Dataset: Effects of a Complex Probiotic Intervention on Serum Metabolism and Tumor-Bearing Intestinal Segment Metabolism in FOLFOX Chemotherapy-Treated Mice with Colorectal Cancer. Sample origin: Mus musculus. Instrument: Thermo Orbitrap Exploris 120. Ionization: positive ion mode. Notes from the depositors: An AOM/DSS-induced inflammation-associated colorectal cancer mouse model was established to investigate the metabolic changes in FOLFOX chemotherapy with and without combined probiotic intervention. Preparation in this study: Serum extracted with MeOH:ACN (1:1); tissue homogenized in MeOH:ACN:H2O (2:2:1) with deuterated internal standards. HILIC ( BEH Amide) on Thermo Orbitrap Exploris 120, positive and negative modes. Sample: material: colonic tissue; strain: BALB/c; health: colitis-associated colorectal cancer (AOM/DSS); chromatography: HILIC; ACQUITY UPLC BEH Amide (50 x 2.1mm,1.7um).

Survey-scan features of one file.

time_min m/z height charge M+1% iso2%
1.96 948.607 8.2e5 - - -
1.96 518.265 8.0e5 - - -
1.96 271.093 6.9e5 - - -
1.96 544.315 5.7e5 - - -
1.96 138.055 5.7e5 - - -
1.96 580.433 4.0e5 - - -
1.97 436.282 2.6e6 - - -
1.97 313.273 1.3e6 - - -
1.97 285.083 1.2e6 - - -
1.97 560.336 1.2e6 - - -
1.97 377.145 1.1e6 - - -
1.97 624.460 1.0e6 - - -
1.97 959.647 1.0e6 - - -
1.97 492.344 1.0e6 - - -
1.97 170.117 8.2e5 - - -
1.97 528.342 7.8e5 - - -
1.97 120.591 7.3e5 - - -
1.97 937.658 7.3e5 - - -
1.97 153.041 4.9e5 - - -
1.97 568.339 3.9e5 - - -
1.97 701.559 3.0e5 - - -
1.98 919.615 3.7e6 1 56 -
1.98 476.275 3.6e6 1 28 -
1.98 734.410 3.1e6 1 42 20
1.98 490.291 3.1e6 1 20 -
1.98 492.249 2.0e6 1 26 -
1.98 737.579 1.3e6 - - -
1.98 917.598 1.3e6 1 35 -
1.98 450.295 5.9e5 - - -
1.98 744.355 3.9e5 - - -
1.98 814.632 3.3e5 - - -
1.98 787.669 2.6e5 - - -
1.99 584.371 4.1e6 1 39 -
1.99 412.305 3.0e6 1 28 -
1.99 402.321 2.6e6 1 31 -
1.99 502.327 2.5e6 1 23 -
1.99 488.311 2.1e6 1 26 -
1.99 490.327 2.0e6 1 19 -
1.99 518.300 1.7e6 - - -
1.99 720.358 1.3e6 - - -
1.99 474.260 7.7e5 - - -
1.99 188.128 6.9e5 - - -
1.99 891.582 6.0e5 1 55 -
1.99 448.318 5.1e5 - - -
2.00 788.615 1.4e6 1 42 -
2.00 506.301 1.4e6 - - -
2.00 893.596 1.4e6 - - -
2.00 762.594 1.2e6 - - -
2.00 288.217 8.3e5 - - -
2.00 319.161 5.7e5 - - -
2.00 358.258 5.7e5 - - -
2.00 720.590 4.7e5 - - -
2.00 137.040 4.6e5 - - -
2.00 400.306 3.3e5 - - -
2.00 742.536 3.2e5 - - -
2.00 486.294 2.9e5 - - -
2.01 708.394 3.7e6 1 34 -
2.01 476.311 3.0e6 1 28 -
2.01 575.124 2.6e6 1 26 10
2.01 478.269 2.6e6 1 23 -
2.01 492.285 2.1e6 - - -
2.01 426.261 2.0e6 - - -
2.01 746.606 1.1e6 1 50 -
2.01 461.349 9.3e5 - - -
2.01 174.098 8.6e5 - - -
2.01 554.418 8.5e5 - - -
2.01 706.539 6.4e5 - - -
2.01 120.102 5.7e5 - - -
2.01 289.150 5.5e5 - - -
2.01 357.117 5.4e5 - - -
2.01 730.376 4.8e5 - - -
2.01 212.054 4.5e5 - - -
2.01 720.553 4.4e5 - - -
2.01 294.071 3.5e5 - - -
2.01 741.528 3.4e5 - - -
2.01 725.561 3.2e5 - - -
2.01 341.143 2.7e5 - - -
2.01 357.188 2.6e5 - - -
2.01 840.574 2.6e5 - - -
2.02 512.335 1.2e6 - - -
2.02 198.062 9.4e5 - - -
2.02 552.402 8.7e5 - - -
2.02 128.143 7.3e5 - - -
2.02 314.146 7.1e5 - - -
2.02 332.096 5.0e5 - - -
2.02 402.206 4.5e5 - - -
2.02 538.350 3.2e5 - - -
2.02 158.012 3.2e5 - - -
2.02 460.280 3.0e5 - - -
2.03 426.298 4.1e6 1 20 -
2.03 559.150 1.9e6 1 28 -
2.03 374.229 1.1e6 - - -
2.03 196.080 7.5e5 - - -
2.03 412.185 5.4e5 - - -
2.03 127.098 5.1e5 - - -
2.03 186.112 4.9e5 - - -
2.03 141.139 4.7e5 - - -
2.03 199.001 4.5e5 - - -
2.03 168.077 2.7e5 - - -
2.03 178.090 2.7e5 - - -
2.04 332.218 2.2e6 1 15 -
2.04 181.028 1.8e6 - - -
2.04 140.002 1.7e6 - - -
2.04 526.388 1.7e6 1 31 -
2.04 380.131 1.0e6 - - -
2.04 286.201 9.1e5 - - -
2.04 404.143 8.4e5 1 15 -
2.04 439.364 4.8e5 - - -
2.04 372.008 4.5e5 - - -
2.04 327.141 4.4e5 - - -
2.04 258.108 3.7e5 - - -
2.04 332.164 3.5e5 - - -
2.04 382.147 3.0e5 - - -
2.04 370.173 3.0e5 - - -
2.04 661.306 2.7e5 - - -
2.04 174.103 2.6e5 - - -
2.05 412.282 2.8e6 1 23 -
2.05 374.290 1.5e6 - - -
2.05 512.371 9.1e5 - - -
2.05 302.207 5.8e5 - - -
2.05 102.103 5.6e5 - - -
2.07 155.129 2.8e6 - - -
2.07 562.349 8.6e5 - - -
2.07 578.322 6.4e5 - - -
2.07 257.150 3.0e5 - - -
2.07 392.022 2.9e5 - - -
2.07 214.119 2.7e5 - - -
2.08 120.056 2.8e6 - - -
2.08 166.086 7.0e5 - - -
2.08 118.032 6.4e5 - - -
2.08 113.071 3.8e5 - - -
2.08 162.066 3.6e5 - - -
2.09 160.133 2.7e6 1 8 -
2.09 288.192 2.4e6 1 15 -
2.09 108.056 1.8e6 - - -
2.09 273.048 1.4e6 - - -
2.09 274.201 1.4e6 1 15 -
2.09 257.074 9.2e5 - - -
2.09 326.148 5.2e5 - - -
2.09 310.174 3.7e5 - - -
2.09 88.087 3.4e5 - - -
2.09 87.055 3.2e5 - - -
2.09 130.159 3.1e5 - - -
2.10 758.570 4.1e6 1 47 -
2.10 784.584 3.3e6 1 39 -
2.10 786.601 2.9e6 1 52 -
2.10 274.274 2.7e6 1 18 -
2.10 393.225 2.7e6 1 21 -
2.10 808.585 2.5e6 1 51 -
2.10 806.570 2.3e6 1 52 -
2.10 732.554 2.0e6 1 45 -
2.10 349.097 1.6e6 1 19 -
2.10 335.222 1.3e6 1 20 -
2.10 409.199 1.3e6 1 24 -
2.10 834.601 1.3e6 1 49 -
2.10 766.575 1.0e6 1 53 -
2.10 768.590 8.8e5 1 45 -
2.10 317.211 8.6e5 - - -
2.10 794.607 8.5e5 - - -
2.10 836.615 8.1e5 - - -
2.10 426.322 7.1e5 1 25 -
2.10 724.528 6.9e5 1 33 -
2.10 190.012 6.5e5 - - -
2.10 780.553 6.3e5 - - -
2.10 549.231 6.3e5 1 28 -
2.10 316.309 6.2e5 - - -
2.10 97.076 6.2e5 - - -
2.10 832.585 6.1e5 - - -
2.10 148.039 5.7e5 - - -
2.10 174.039 5.6e5 - - -
2.10 756.553 5.5e5 - - -
2.10 316.042 5.3e5 - - -
2.10 750.543 5.2e5 1 44 -
2.10 320.097 5.2e5 - - -
2.10 70.029 5.2e5 - - -
2.10 838.632 4.9e5 - - -
2.10 744.591 4.8e5 - - -
2.10 370.259 4.7e5 - - -
2.10 123.055 4.2e5 - - -
2.10 752.559 4.2e5 - - -
2.10 88.051 4.0e5 - - -
2.10 748.528 3.6e5 1 50 -
2.10 372.275 3.5e5 - - -
2.10 341.244 3.4e5 - - -
2.10 146.092 3.3e5 - - -
2.10 416.301 3.2e5 - - -
2.10 707.542 3.1e5 - - -
2.10 103.131 3.0e5 - - -
2.10 345.177 3.0e5 - - -
2.10 796.626 2.8e5 - - -
2.10 171.055 2.7e5 - - -
2.11 298.115 2.7e6 1 11 -
2.11 293.059 2.2e6 1 12 -
2.11 166.072 1.6e6 - - -
2.11 342.239 1.4e6 1 20 -
2.11 336.071 7.6e5 - - -
2.11 331.015 7.4e5 - - -
2.11 534.318 7.3e5 - - -
2.11 315.041 4.6e5 - - -
2.11 174.112 4.1e5 - - -
